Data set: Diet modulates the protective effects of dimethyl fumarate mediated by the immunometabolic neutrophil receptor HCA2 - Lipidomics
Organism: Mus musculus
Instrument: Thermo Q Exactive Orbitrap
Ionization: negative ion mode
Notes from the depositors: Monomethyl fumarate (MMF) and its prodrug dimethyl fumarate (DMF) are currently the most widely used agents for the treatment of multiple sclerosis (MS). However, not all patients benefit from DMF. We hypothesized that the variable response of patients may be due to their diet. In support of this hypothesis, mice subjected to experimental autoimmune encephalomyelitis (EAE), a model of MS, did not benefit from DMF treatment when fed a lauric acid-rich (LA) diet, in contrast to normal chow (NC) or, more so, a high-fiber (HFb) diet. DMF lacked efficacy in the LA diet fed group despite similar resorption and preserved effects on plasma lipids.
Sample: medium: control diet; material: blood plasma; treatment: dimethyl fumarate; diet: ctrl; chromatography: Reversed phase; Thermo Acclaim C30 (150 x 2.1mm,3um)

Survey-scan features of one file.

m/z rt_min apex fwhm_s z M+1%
939.605 12.72 2.5e5 12 - -
1146.531 12.72 2.2e5 12 - -
2216.459 12.72 2.0e5 12 1 106
1007.596 12.72 1.6e5 18 - -
820.612 12.72 1.6e5 18 - -
2284.454 12.72 9.5e4 12 - -
1849.186 12.72 5.9e4 16 - -
756.593 12.77 2.7e5 22 1 44
862.520 12.77 2.7e5 12 - -
1584.938 12.77 2.6e5 13 1 96
884.599 12.77 2.3e5 15 1 46
1438.882 12.77 2.2e5 13 1 78
2242.475 12.77 2.1e5 15 1 123
952.590 12.77 1.5e5 15 - -
740.526 12.77 1.4e5 13 - -
2310.466 12.77 1.3e5 12 1 98
1075.581 12.77 1.1e5 12 - -
1144.242 12.77 1.0e5 13 - -
2378.445 12.77 7.1e4 15 - -
794.533 12.84 6.8e5 15 1 44
756.556 12.84 4.1e5 16 1 51
888.535 12.84 3.8e5 16 - -
1662.185 12.84 2.9e5 19 1 109
956.524 12.84 2.7e5 12 - -
1515.156 12.84 2.5e5 12 - -
808.445 12.84 2.4e5 13 - -
1730.171 12.84 2.1e5 16 1 94
1799.163 12.84 1.7e5 12 - -
1030.556 12.84 9.8e4 25 - -
1659.229 12.84 8.9e4 22 1 89
1095.535 12.84 8.2e4 30 - -
361.164 12.89 4.7e5 124 1 18
1594.199 12.89 4.4e5 16 1 107
1540.168 12.89 3.9e5 13 1 95
832.526 12.89 3.8e5 19 - -
914.614 12.89 3.7e5 22 1 64
794.572 12.89 3.2e5 22 1 56
832.674 12.89 2.7e5 16 - -
1608.153 12.89 2.5e5 13 1 86
832.544 12.89 2.3e5 22 - -
1486.901 12.89 2.3e5 13 - -
849.595 12.89 2.3e5 22 1 69
1960.145 12.89 2.1e5 22 1 88
1617.254 12.89 2.0e5 19 1 106
1050.588 12.89 1.9e5 30 - -
2543.791 12.89 1.8e5 12 1 118
2611.768 12.89 1.6e5 12 - -
1605.216 12.89 1.5e5 13 - -
773.534 12.89 1.5e5 12 - -
1677.143 12.89 1.4e5 13 1 104
1633.226 12.89 1.3e5 19 - -
917.587 12.89 1.2e5 30 1 52
1685.240 12.89 1.1e5 22 - -
1591.239 12.89 1.1e5 12 - -
1027.548 12.89 1.1e5 36 1 70
1098.542 12.89 1.1e5 25 - -
1746.154 12.89 1.0e5 16 - -
1053.560 12.89 9.7e4 40 - -
1565.228 12.89 9.7e4 12 - -
962.568 12.89 9.1e4 22 - -
1814.140 12.89 9.0e4 19 1 87
985.574 12.89 8.9e4 34 1 62
1039.583 12.89 8.3e4 24 - -
1131.602 12.89 8.1e4 16 - -
895.631 12.89 7.0e4 27 - -
1666.322 12.93 5.9e5 16 1 122
1824.174 12.93 5.0e5 19 1 113
870.623 12.93 4.7e5 18 - -
822.583 12.93 4.5e5 19 1 58
847.626 12.93 4.1e5 19 1 37
869.677 12.93 4.1e5 16 1 61
971.664 12.93 4.0e5 16 1 65
2499.858 12.93 3.6e5 12 1 70
876.635 12.93 3.4e5 19 1 58
978.541 12.93 2.5e5 22 - -
2432.872 12.93 2.4e5 12 - -
1046.526 12.93 2.1e5 22 - -
2566.840 12.93 2.1e5 12 1 149
2430.865 12.93 1.8e5 12 - -
2476.796 12.93 1.8e5 12 1 88
899.689 12.93 1.8e5 18 1 84
1251.793 12.93 1.7e5 12 - -
1237.817 12.93 1.7e5 12 1 75
2703.814 12.93 1.6e5 12 1 78
2634.818 12.93 1.2e5 12 1 176
1114.513 12.93 1.2e5 25 1 66
1701.216 12.93 1.1e5 22 1 130
1769.204 12.93 1.1e5 19 1 140
1611.180 12.93 1.0e5 12 - -
1728.233 12.93 1.0e5 22 - -
2028.127 12.93 9.6e4 18 1 139
846.566 12.93 9.4e4 33 - -
1182.501 12.93 8.6e4 25 - -
985.618 12.93 8.3e4 15 - -
1794.263 12.93 7.1e4 16 - -
2681.762 12.93 6.5e4 12 - -
1847.228 12.99 5.3e5 18 1 113
1734.309 12.99 4.2e5 12 1 113
1915.217 12.99 3.2e5 18 1 115
836.582 12.99 3.0e5 16 1 50
1892.158 12.99 3.0e5 22 1 98
1802.298 12.99 2.6e5 15 1 126
788.562 12.99 2.6e5 13 1 37
845.632 12.99 2.4e5 15 - -
937.663 12.99 2.2e5 18 1 57
913.622 12.99 2.2e5 15 - -
982.601 12.99 2.1e5 25 1 64
890.570 12.99 2.0e5 25 1 64
1870.287 12.99 2.0e5 12 1 118
886.600 12.99 1.8e5 22 1 69
872.652 12.99 1.5e5 18 1 48
1001.592 12.99 1.5e5 16 - -
832.715 12.99 1.3e5 22 - -
1005.654 12.99 1.3e5 18 1 62
855.730 12.99 1.3e5 18 - -
2591.897 12.99 1.2e5 12 - -
2726.854 12.99 1.2e5 12 - -
1069.576 12.99 1.1e5 15 - -
940.635 12.99 1.1e5 24 - -
1008.624 12.99 1.1e5 24 - -
2659.879 12.99 9.2e4 12 - -
1837.184 12.99 9.2e4 25 1 149
1012.608 12.99 9.0e4 22 - -
1861.244 12.99 8.1e4 12 - -
944.619 12.99 7.3e4 18 - -
1796.234 12.99 6.3e4 16 - -
1127.610 13.04 6.9e5 24 1 51
1195.599 13.04 4.1e5 21 1 53
1983.202 13.04 2.3e5 18 1 123
958.557 13.04 2.2e5 28 1 55
1026.544 13.04 1.9e5 30 - -
981.606 13.04 1.7e5 18 - -
1051.590 13.04 1.5e5 30 - -
1073.637 13.04 1.4e5 18 1 57
1118.576 13.04 1.4e5 40 1 77
1049.593 13.04 1.3e5 16 - -
2051.185 13.04 1.2e5 16 1 124
1094.528 13.04 1.2e5 31 - -
1938.274 13.04 1.1e5 15 - -
1141.628 13.04 1.0e5 22 1 81
1117.580 13.04 9.4e4 14 - -
1254.553 13.04 9.2e4 37 1 78
1906.182 13.04 9.0e4 22 1 96
2120.182 13.04 8.8e4 16 - -
861.673 13.04 8.3e4 12 - -
1121.545 13.04 8.0e4 37 - -
1166.529 13.04 7.0e4 27 - -
2096.121 13.04 7.0e4 13 1 123
2043.161 13.04 7.0e4 18 - -
1080.599 13.04 6.7e4 24 - -
1172.546 13.10 5.5e5 31 1 55
1240.532 13.10 3.6e5 24 1 52
1263.585 13.10 2.3e5 18 1 53
909.645 13.10 2.1e5 24 1 31
1331.573 13.10 1.3e5 21 1 72
1376.509 13.10 1.3e5 21 1 55
1186.565 13.10 1.2e5 37 1 69
786.603 13.10 1.1e5 21 1 41
1399.561 13.10 1.0e5 21 - -
1162.515 13.10 9.4e4 31 - -
1209.615 13.10 8.7e4 21 - -
1322.540 13.10 8.2e4 18 - -
1189.531 13.10 6.5e4 24 1 58
1390.529 13.10 6.3e4 24 - -
976.629 13.10 5.8e4 15 - -
1277.601 13.10 5.5e4 15 - -
780.638 13.14 4.2e5 15 1 52
1308.521 13.14 2.1e5 24 1 58
894.625 13.14 1.2e5 27 - -
1444.497 13.14 6.9e4 24 1 89
1512.486 13.14 5.6e4 20 - -
1216.571 13.14 4.9e4 17 - -
1211.804 13.20 2.3e5 14 1 71
928.572 13.20 1.9e5 14 1 47
718.542 13.20 1.7e5 11 1 46
1165.797 13.20 1.4e5 14 1 62
1548.879 13.20 1.2e5 14 1 82
856.609 13.20 1.1e5 48 - -
709.554 13.20 1.1e5 11 - -
996.559 13.20 9.3e4 14 1 54
1064.549 13.20 6.0e4 12 - -
1851.196 13.20 5.4e4 14 - -
1646.234 13.20 4.8e4 12 - -
827.568 13.20 4.8e4 97 - -
1918.188 13.20 4.6e4 12 - -
812.585 13.20 4.6e4 28 - -
896.640 13.20 4.6e4 15 - -
1034.560 13.20 3.7e4 91 - -
864.537 13.23 3.6e5 15 1 48
932.526 13.23 2.6e5 15 1 52
1000.513 13.23 2.1e5 15 1 49
861.635 13.23 1.5e5 17 - -
1068.501 13.23 1.3e5 15 - -
1136.487 13.23 8.5e4 11 - -
819.621 13.23 6.3e4 14 - -
786.526 13.23 6.2e4 15 - -
1212.585 13.23 5.9e4 24 1 57
769.625 13.28 6.2e5 17 1 54
776.563 13.28 5.2e5 17 1 55
965.623 13.28 5.0e5 17 1 51
